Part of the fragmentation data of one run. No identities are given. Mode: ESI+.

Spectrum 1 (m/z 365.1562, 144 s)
m/z	I(rel)
365.156	1000
205.116	82
316.014	78
191.067	75
342.195	71
303.055	70
173.131	67
309.017	67
297.034	66
320.029	64
181.086	63
211.090	61
233.071	60
319.023	60

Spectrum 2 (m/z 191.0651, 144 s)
m/z	I(rel)
191.063	1000
182.061	248
149.968	245
139.034	217
147.034	214
162.000	211
179.000	193
138.030	174
140.091	174
179.975	171
167.980	165
125.985	155
134.974	134
146.954	130

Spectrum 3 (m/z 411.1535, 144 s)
m/z	I(rel)
365.146	1000
249.117	310
409.186	275
277.096	231
321.123	186
303.056	180
327.212	167
389.240	167
95.092	151
233.069	151
309.027	143
283.085	141
250.119	138
227.105	130

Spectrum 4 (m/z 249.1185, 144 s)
m/z	I(rel)
249.119	1000
170.055	242
144.070	209
127.076	183
233.117	180
181.051	167
121.028	163
227.101	163
139.038	160
145.014	141
233.065	141
228.051	127
187.030	124
196.800	46

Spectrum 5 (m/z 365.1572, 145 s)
m/z	I(rel)
365.158	1000
331.017	355
363.154	355
207.060	339
324.033	339
155.106	290
205.082	290
341.181	290
157.081	268
321.027	262
334.222	262
277.087	257
220.965	240
279.063	240

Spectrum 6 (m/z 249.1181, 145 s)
m/z	I(rel)
249.118	1000
230.152	257
205.097	192
234.086	192
207.060	190
214.920	182
207.131	174
108.083	148
109.102	146
191.040	146
193.062	146
189.042	143
139.039	135
227.109	130

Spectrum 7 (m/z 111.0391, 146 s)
m/z	I(rel)
98.512	1000
99.531	209
107.522	201
89.507	189
88.023	183
78.607	153
78.228	144
100.275	54
99.512	39

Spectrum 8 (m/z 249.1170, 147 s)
m/z	I(rel)
249.118	1000
161.088	158
205.089	152
220.992	143
242.120	122
121.035	118
193.059	114
183.071	107
227.109	107
139.039	97
189.044	93
208.051	93
191.105	90
243.024	90

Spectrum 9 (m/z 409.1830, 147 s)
m/z	I(rel)
409.183	1000
367.964	220
303.039	191
224.019	181
114.100	159
101.058	152
407.090	152
157.989	142
381.067	136
310.017	133
387.211	123
391.193	123
400.196	123
309.017	120

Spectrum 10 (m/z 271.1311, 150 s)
m/z	I(rel)
271.133	1000
109.096	328
249.114	281
251.977	263
174.074	208
189.048	193
160.055	190
240.110	186
139.112	168
233.068	168
234.074	150
227.104	142
191.042	80

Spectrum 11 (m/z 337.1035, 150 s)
m/z	I(rel)
337.106	1000
159.008	298
290.102	277
275.092	218
232.995	214
205.096	197
295.196	189
268.885	168
270.995	168
221.154	165
163.039	151
164.041	151
332.889	147
252.078	137

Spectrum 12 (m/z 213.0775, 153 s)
m/z	I(rel)
213.078	1000
182.060	627
205.016	593
176.981	498
184.934	378
191.064	311
160.043	292
89.058	287
159.050	282
171.024	282
150.967	273
201.116	273
160.992	258
204.064	258

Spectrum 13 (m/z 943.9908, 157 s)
m/z	I(rel)
943.993	1000
907.537	416
400.988	312
613.167	285
476.087	271
668.404	271
625.153	262
507.499	244
545.429	244
394.979	235
594.797	231
942.031	231
539.433	213
591.916	208

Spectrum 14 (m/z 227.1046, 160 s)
m/z	I(rel)
227.104	1000
151.037	216
205.091	190
183.077	111
189.043	106
105.033	73
207.056	71
161.064	59
164.007	34
148.056	33
141.005	32
196.173	32
208.071	29
216.903	29

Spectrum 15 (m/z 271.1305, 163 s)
m/z	I(rel)
271.131	1000
161.065	337
183.078	113
152.049	111
186.066	108
233.073	107
251.085	107
133.089	103
235.136	92
144.024	91
139.046	88
189.047	88
230.007	80
229.211	74

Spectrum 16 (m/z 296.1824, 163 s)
m/z	I(rel)
133.086	1000
177.116	775
102.064	741
89.059	707
257.255	537
190.134	524
124.087	469
155.067	469
232.928	469
199.125	463
207.881	415
272.112	374
209.006	340
273.067	313

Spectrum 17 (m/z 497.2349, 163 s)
m/z	I(rel)
497.237	1000
339.127	99
284.951	87
495.242	86
327.183	82
325.007	79
169.097	77
460.877	71
244.159	64
310.910	64
194.989	62
312.131	60
303.063	55
312.008	55

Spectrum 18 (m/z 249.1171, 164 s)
m/z	I(rel)
249.118	1000
227.104	264
161.063	90
196.090	75
233.068	73
205.087	69
182.066	54
121.030	41
207.060	40
194.066	40
189.044	39
211.061	39
140.996	38
121.065	37

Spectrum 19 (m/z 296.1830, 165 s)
m/z	I(rel)
133.087	1000
89.059	911
124.081	348
80.053	324
164.102	324
228.102	312
190.117	299
186.058	295
168.105	292
275.253	271
279.212	267
114.103	263
155.099	263
177.109	263

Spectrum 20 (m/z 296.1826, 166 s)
m/z	I(rel)
133.085	1000
177.111	849
90.067	613
89.060	509
124.081	505
80.057	358
237.165	349
155.096	335
249.123	288
164.099	283
139.018	278
102.066	260
294.135	250
95.047	245

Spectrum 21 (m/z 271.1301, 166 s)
m/z	I(rel)
271.128	1000
249.115	312
263.108	245
183.079	235
205.093	162
174.076	160
231.057	152
121.010	150
151.046	148
142.038	138
187.022	130
141.043	128
161.007	128
251.085	126

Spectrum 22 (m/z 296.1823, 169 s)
m/z	I(rel)
89.059	1000
133.085	988
124.082	359
168.117	286
146.093	245
252.154	242
257.252	239
133.050	236
177.114	226
102.067	217
199.125	201
243.151	189
80.052	182
239.131	182

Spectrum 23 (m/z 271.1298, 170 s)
m/z	I(rel)
271.131	1000
249.116	138
251.079	119
161.065	80
233.069	76
227.101	62
218.100	52
229.223	52
207.052	48
181.048	47
189.045	45
215.065	43
263.143	43
253.086	42

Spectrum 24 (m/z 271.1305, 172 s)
m/z	I(rel)
271.131	1000
249.116	90
196.084	47
207.056	46
227.103	41
233.068	35
189.044	35
240.115	31
251.088	28
205.090	27
264.189	26
193.070	21
161.062	20
143.962	20

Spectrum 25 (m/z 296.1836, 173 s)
m/z	I(rel)
133.086	1000
89.060	630
177.110	596
90.065	480
176.815	451
243.157	416
102.064	393
231.024	393
199.141	387
111.044	376
168.106	370
128.028	359
207.962	353
259.134	347

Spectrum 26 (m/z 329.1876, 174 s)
m/z	I(rel)
329.186	1000
89.060	596
296.152	468
177.113	447
270.034	420
201.875	399
232.131	399
166.089	372
304.130	372
319.196	367
90.061	362
286.285	346
283.179	330
149.059	314

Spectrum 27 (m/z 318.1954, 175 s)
m/z	I(rel)
133.084	1000
89.059	790
177.112	491
90.064	266
142.032	262
102.067	255
276.971	255
316.152	255
146.095	247
293.096	236
295.241	233
175.038	229
293.147	221
221.142	214

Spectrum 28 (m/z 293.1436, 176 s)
m/z	I(rel)
293.144	1000
271.127	223
189.043	87
166.091	84
233.071	84
285.163	80
251.080	60
272.126	58
207.053	53
133.084	53
162.068	51
161.063	48
188.104	47
183.078	45

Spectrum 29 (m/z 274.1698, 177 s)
m/z	I(rel)
133.086	1000
89.060	390
177.112	348
124.080	302
221.139	184
102.066	181
146.094	138
155.100	130
199.126	127
80.054	94
111.069	94
90.062	74
274.170	71
151.092	56

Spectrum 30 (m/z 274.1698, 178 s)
m/z	I(rel)
155.100	1000
177.110	918
89.059	825
146.103	465
133.085	388
216.066	344
177.069	333
111.073	322
265.156	300
231.904	295
233.113	295
255.009	295
142.086	290
178.120	268

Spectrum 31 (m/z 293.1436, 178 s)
m/z	I(rel)
293.143	1000
233.068	536
271.129	297
89.062	278
161.058	233
277.092	224
194.975	221
285.163	201
240.120	194
188.108	187
228.108	179
205.087	172
249.120	165
253.077	160

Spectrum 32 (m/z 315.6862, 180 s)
m/z	I(rel)
133.086	1000
277.091	708
89.060	682
233.068	670
177.111	577
188.104	573
183.075	517
293.143	475
221.142	468
102.066	434
155.100	419
166.090	401
149.057	330
240.107	326

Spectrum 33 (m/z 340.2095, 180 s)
m/z	I(rel)
155.099	1000
177.113	946
133.086	860
89.060	761
124.081	485
265.159	444
221.141	378
199.126	308
249.264	308
142.094	305
167.097	300
111.075	284
330.189	280
155.124	276

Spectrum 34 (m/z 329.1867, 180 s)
m/z	I(rel)
329.187	1000
307.683	929
89.059	798
188.103	758
144.078	748
286.289	737
297.973	727
208.076	697
193.034	677
221.134	616
166.090	606
273.015	606
167.092	596
233.138	586

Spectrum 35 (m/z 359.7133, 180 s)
m/z	I(rel)
210.114	1000
351.199	895
340.706	774
89.060	729
277.100	677
133.083	669
351.713	609
337.168	579
177.117	571
144.076	556
337.679	556
124.082	534
232.125	526
351.245	526

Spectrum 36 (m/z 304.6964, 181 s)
m/z	I(rel)
133.086	1000
89.060	807
177.110	663
221.136	350
144.073	265
102.067	248
155.102	246
188.101	240
296.182	195
166.090	189
124.081	176
296.681	148
232.128	140
107.073	138

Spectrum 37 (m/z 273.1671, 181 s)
m/z	I(rel)
273.170	1000
222.949	222
257.246	179
190.137	161
210.966	158
270.766	72

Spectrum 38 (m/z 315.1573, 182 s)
m/z	I(rel)
315.156	1000
133.084	256
307.174	198
166.090	169
293.145	122
89.060	120
149.060	119
189.047	119
277.097	115
188.103	114
240.111	114
177.111	111
249.119	111
232.129	110

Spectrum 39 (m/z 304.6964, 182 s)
m/z	I(rel)
89.060	1000
177.111	895
155.100	698
133.087	542
188.103	424
199.125	332
221.140	329
134.090	261
190.123	247
296.212	237
144.079	234
166.088	230
296.180	230
124.078	227

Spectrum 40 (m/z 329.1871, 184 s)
m/z	I(rel)
133.087	1000
232.128	1000
329.187	944
166.091	920
303.046	688
113.986	648
124.078	552
253.171	552
89.059	528
285.042	520
285.169	512
177.105	496
188.105	480
243.120	448

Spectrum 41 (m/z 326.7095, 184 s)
m/z	I(rel)
177.111	1000
133.086	956
89.060	846
221.140	625
155.098	507
144.075	379
166.088	344
243.153	344
318.199	322
131.070	317
146.093	313
195.130	313
124.082	300
210.120	269

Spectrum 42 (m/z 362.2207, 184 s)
m/z	I(rel)
89.059	1000
177.115	897
133.085	882
124.080	549
352.205	493
155.121	422
155.099	385
188.102	328
241.001	310
351.689	310
178.120	291
199.119	291
217.102	291
221.137	291

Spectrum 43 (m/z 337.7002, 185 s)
m/z	I(rel)
133.085	1000
329.188	779
89.059	732
177.114	700
188.103	616
144.078	546
329.688	462
277.092	295
210.116	270
189.042	248
254.146	248
166.090	246
232.132	246
218.099	244

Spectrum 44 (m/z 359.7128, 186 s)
m/z	I(rel)
177.112	1000
89.059	684
133.086	624
240.116	520
351.205	498
351.703	333
117.093	299
89.076	294
329.189	290
340.707	281
166.084	277
284.136	277
266.112	268
163.076	264

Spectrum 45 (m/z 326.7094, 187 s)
m/z	I(rel)
89.060	1000
133.086	916
188.102	670
166.091	509
177.113	509
318.695	470
134.090	460
210.115	442
283.175	365
168.106	351
220.817	288
285.287	277
155.095	246
232.130	246

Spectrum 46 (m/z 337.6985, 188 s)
m/z	I(rel)
177.114	1000
89.059	643
133.087	440
329.187	440
221.144	431
155.102	418
210.143	268
111.090	255
102.068	225
218.102	222
232.141	218
329.683	218
194.983	215
140.108	206

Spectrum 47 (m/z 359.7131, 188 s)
m/z	I(rel)
133.087	1000
352.212	656
351.198	649
89.058	592
188.103	485
144.078	435
163.070	416
89.074	347
124.080	302
102.068	286
349.234	279
142.041	271
210.119	271
242.113	260

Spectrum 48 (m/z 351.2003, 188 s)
m/z	I(rel)
210.120	1000
89.058	813
133.085	755
233.138	496
271.041	482
122.031	468
146.093	468
333.288	460
133.110	453
87.048	446
175.101	439
309.200	417
123.116	410
144.073	410

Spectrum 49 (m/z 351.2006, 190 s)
m/z	I(rel)
89.060	1000
133.086	632
144.075	516
188.102	507
166.088	437
177.111	363
232.129	255
254.140	224
134.093	197
221.136	170
210.116	161
341.214	128
340.711	127
219.121	123

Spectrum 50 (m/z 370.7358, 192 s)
m/z	I(rel)
133.089	1000
177.111	466
362.222	374
210.113	339
89.059	309
362.721	276
221.142	239
166.089	211
283.175	209
144.077	206
310.210	198
354.255	198
155.100	184
363.235	184

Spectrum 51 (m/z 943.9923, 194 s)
m/z	I(rel)
943.994	1000
313.193	306
729.004	270
330.373	266
522.980	248
257.948	234
589.916	221
831.536	221
832.946	212
911.933	207
388.844	189
535.751	189
625.938	171
817.078	171

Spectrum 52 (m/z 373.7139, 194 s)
m/z	I(rel)
144.076	1000
89.058	932
166.091	875
177.113	709
188.101	660
210.116	591
221.141	391
303.056	391
133.086	380
177.143	272
178.115	244
254.139	233
256.017	233
195.136	229

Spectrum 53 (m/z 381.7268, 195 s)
m/z	I(rel)
133.085	1000
373.213	894
89.059	826
359.181	556
371.241	517
177.111	449
188.102	362
80.053	353
254.147	348
187.035	338
240.107	329
166.090	324
144.076	314
164.102	314

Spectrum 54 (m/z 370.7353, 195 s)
m/z	I(rel)
199.126	1000
144.078	687
232.132	483
133.086	431
89.060	422
219.128	417
197.110	412
188.105	375
243.160	360
369.200	351
309.181	346
362.727	341
195.125	332
363.220	318

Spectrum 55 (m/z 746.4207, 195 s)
m/z	I(rel)
746.420	1000
623.732	812
485.682	577
197.046	565
531.530	553
528.272	518
617.808	518
455.044	506
691.283	506
430.080	471
705.921	471
463.993	388
468.991	353
699.187	353

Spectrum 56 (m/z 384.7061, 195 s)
m/z	I(rel)
133.086	1000
177.112	602
155.101	463
89.059	431
199.123	238
341.236	238
102.066	231
303.905	231
134.907	228
361.044	221
234.174	213
220.912	206
339.193	206
77.058	203

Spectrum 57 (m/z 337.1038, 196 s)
m/z	I(rel)
337.104	1000
243.988	161
309.024	153
289.892	129
291.003	129
123.112	121
229.082	113
276.944	113
233.086	108
290.007	103
202.850	92
182.952	79
318.106	77
317.050	74

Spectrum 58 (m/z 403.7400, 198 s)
m/z	I(rel)
133.085	1000
166.091	806
177.110	727
395.226	569
395.728	474
188.102	447
384.230	359
232.128	283
155.100	274
144.075	267
276.160	243
384.741	231
298.172	228
309.258	228

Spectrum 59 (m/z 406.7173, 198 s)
m/z	I(rel)
406.723	1000
177.108	423
133.087	348
199.119	272
87.047	258
155.094	254
229.100	233
254.131	229
144.074	215
318.219	204
221.148	194
405.194	190
176.984	165
348.045	165

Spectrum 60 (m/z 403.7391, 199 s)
m/z	I(rel)
133.089	1000
188.100	378
124.079	349
208.128	335
300.845	321
376.887	302
146.095	297
168.109	297
199.128	297
334.262	292
127.090	287
177.113	282
337.753	282
384.737	278

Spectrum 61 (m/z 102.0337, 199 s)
m/z	I(rel)
79.018	1000
97.030	782
88.024	365
84.968	224

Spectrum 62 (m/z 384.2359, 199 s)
m/z	I(rel)
89.059	1000
189.047	470
331.215	444
331.255	444
354.214	444
364.126	402
342.052	393
177.106	359
359.241	359
166.094	350
155.097	342
303.060	342
285.039	333
344.073	333

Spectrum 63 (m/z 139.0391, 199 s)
m/z	I(rel)
139.041	1000
121.028	929
120.982	351
116.965	344

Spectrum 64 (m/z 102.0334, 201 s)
m/z	I(rel)
88.023	1000
97.029	899
91.026	481
79.018	132

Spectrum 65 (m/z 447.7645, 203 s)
m/z	I(rel)
133.086	1000
232.128	848
439.253	627
177.113	607
429.776	552
168.104	517
254.139	517
239.144	510
384.743	510
166.094	483
439.754	448
89.061	441
90.062	393
144.077	379

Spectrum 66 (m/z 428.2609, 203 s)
m/z	I(rel)
133.086	1000
177.108	511
89.060	379
243.154	352
252.160	346
155.099	341
333.179	324
200.125	319
223.154	319
159.103	302
318.046	302
266.183	275
203.131	269
221.140	269

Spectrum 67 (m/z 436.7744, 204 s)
m/z	I(rel)
166.094	1000
177.113	762
221.138	657
287.184	644
133.087	581
210.115	539
102.066	531
265.159	531
89.061	469
155.102	461
87.045	455
160.151	455
402.709	434
243.148	420

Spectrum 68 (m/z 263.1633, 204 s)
m/z	I(rel)
139.044	1000
121.026	778
205.133	651
184.945	360
125.032	339
251.025	339
213.000	333
230.100	333
174.095	328
125.136	275
122.029	265
179.128	254
241.057	254
140.048	238

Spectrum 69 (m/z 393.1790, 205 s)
m/z	I(rel)
347.176	1000
264.118	379
249.106	335
393.180	325
348.184	320
173.049	301
351.112	266
353.145	251
362.096	251
303.056	246
327.046	246
305.157	241
305.119	236
261.090	232

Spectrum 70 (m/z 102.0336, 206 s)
m/z	I(rel)
97.027	1000
88.019	515
79.018	440

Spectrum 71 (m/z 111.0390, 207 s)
m/z	I(rel)
79.016	1000
88.022	833
87.000	819
97.028	750
99.012	722

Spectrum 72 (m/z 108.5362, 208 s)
m/z	I(rel)
98.513	1000
97.515	290
87.003	261
90.947	208
100.125	145
98.846	126
98.599	101
97.532	58

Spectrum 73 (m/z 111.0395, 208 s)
m/z	I(rel)
88.022	1000
99.015	587
87.003	571
96.011	563
100.028	563
98.020	437
108.017	87

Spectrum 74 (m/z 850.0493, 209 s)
m/z	I(rel)
808.005	1000
547.205	399
374.025	361
327.036	348
583.973	348
504.597	342
543.969	335
544.952	316
268.156	310
774.933	310
303.067	304
341.232	297
228.908	285
389.036	279

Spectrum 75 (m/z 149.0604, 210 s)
m/z	I(rel)
132.000	1000
102.014	533
88.041	484
130.011	369

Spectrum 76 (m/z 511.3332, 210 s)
m/z	I(rel)
505.280	1000
89.059	892
227.104	784
472.282	631
420.128	585
298.165	577
495.302	577
134.091	567
435.215	559
454.269	549
504.315	549
261.125	532
177.114	522
502.812	522

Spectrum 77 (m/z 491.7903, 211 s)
m/z	I(rel)
89.059	1000
221.140	881
136.087	593
243.148	593
331.961	585
406.260	559
441.258	525
155.101	491
205.997	483
133.082	475
312.848	475
199.125	466
177.114	458
378.162	432

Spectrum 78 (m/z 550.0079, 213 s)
m/z	I(rel)
526.986	1000
133.084	662
531.517	520
245.042	488
115.958	480
515.276	472
343.052	441
538.502	441
527.500	402
544.321	402
517.562	394
184.953	386
453.947	386
395.481	370

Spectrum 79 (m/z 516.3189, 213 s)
m/z	I(rel)
89.061	1000
177.114	629
155.105	444
199.130	397
178.121	386
264.994	339
459.282	333
491.082	333
443.298	328
208.134	312
159.101	307
265.167	296
319.096	296
87.040	281

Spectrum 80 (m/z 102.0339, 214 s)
m/z	I(rel)
88.023	1000
97.027	673
79.019	511
80.016	286
84.959	244
97.992	132

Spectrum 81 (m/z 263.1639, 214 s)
m/z	I(rel)
139.040	1000
121.032	312
169.048	207
131.113	203
144.000	200
203.038	177
127.112	161
216.967	144
187.008	125
223.969	115
139.065	92

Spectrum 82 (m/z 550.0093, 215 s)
m/z	I(rel)
526.990	1000
531.502	458
340.036	336
133.089	305
254.144	292
314.993	292
477.272	278
395.185	273
526.013	273
133.978	269
529.992	269
221.139	265
229.913	260
380.031	233

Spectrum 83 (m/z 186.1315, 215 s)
m/z	I(rel)
186.128	1000
163.113	869
181.131	833
127.094	579
130.013	570
99.060	553
145.106	544
169.123	526
167.069	491
149.939	482
109.100	474
177.024	456
143.958	430
180.012	421

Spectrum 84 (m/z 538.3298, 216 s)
m/z	I(rel)
177.113	1000
133.085	947
221.136	920
243.148	611
359.253	611
498.497	611
507.501	611
131.072	602
199.122	593
124.076	584
522.340	584
327.197	575
536.041	558
89.057	549

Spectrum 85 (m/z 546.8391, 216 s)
m/z	I(rel)
355.221	1000
298.172	944
286.046	931
133.090	889
179.021	792
254.137	792
511.506	792
353.234	778
103.080	764
508.252	750
527.006	722
538.493	722
113.963	708
545.276	708

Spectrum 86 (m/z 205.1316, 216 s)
m/z	I(rel)
205.135	1000
187.095	475
194.045	451
125.134	376
191.125	364
163.036	346
131.081	315
97.990	265
186.951	247
181.991	204
187.985	191
165.007	154
189.909	142

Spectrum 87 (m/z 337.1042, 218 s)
m/z	I(rel)
337.101	1000
208.148	167
335.138	163
168.042	138
300.990	134
203.071	112
239.230	109
179.143	97
197.029	97
294.142	92
265.869	56
334.996	44
218.076	29
274.785	24

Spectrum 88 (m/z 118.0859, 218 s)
m/z	I(rel)
118.086	1000
116.005	198

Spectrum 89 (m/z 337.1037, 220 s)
m/z	I(rel)
337.105	1000
320.294	230
224.037	220
250.849	204
225.886	169
251.120	163
274.923	163
159.974	160
261.045	160
234.929	153
331.223	150
218.869	147
316.085	147
313.207	141

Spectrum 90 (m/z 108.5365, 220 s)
m/z	I(rel)
98.016	1000
87.003	960
96.011	960
86.003	840
91.095	267
95.012	213

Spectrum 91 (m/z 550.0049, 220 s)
m/z	I(rel)
526.989	1000
400.482	508
167.023	485
133.969	469
451.489	469
477.194	461
389.868	446
260.984	438
321.066	431
547.353	431
531.508	415
527.491	400
517.938	385
225.952	369

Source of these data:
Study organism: Homo sapiens
Acquired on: maXis
Method: UPLC-Q-TOF maXis positive mode
Material: personal beauty product
Study: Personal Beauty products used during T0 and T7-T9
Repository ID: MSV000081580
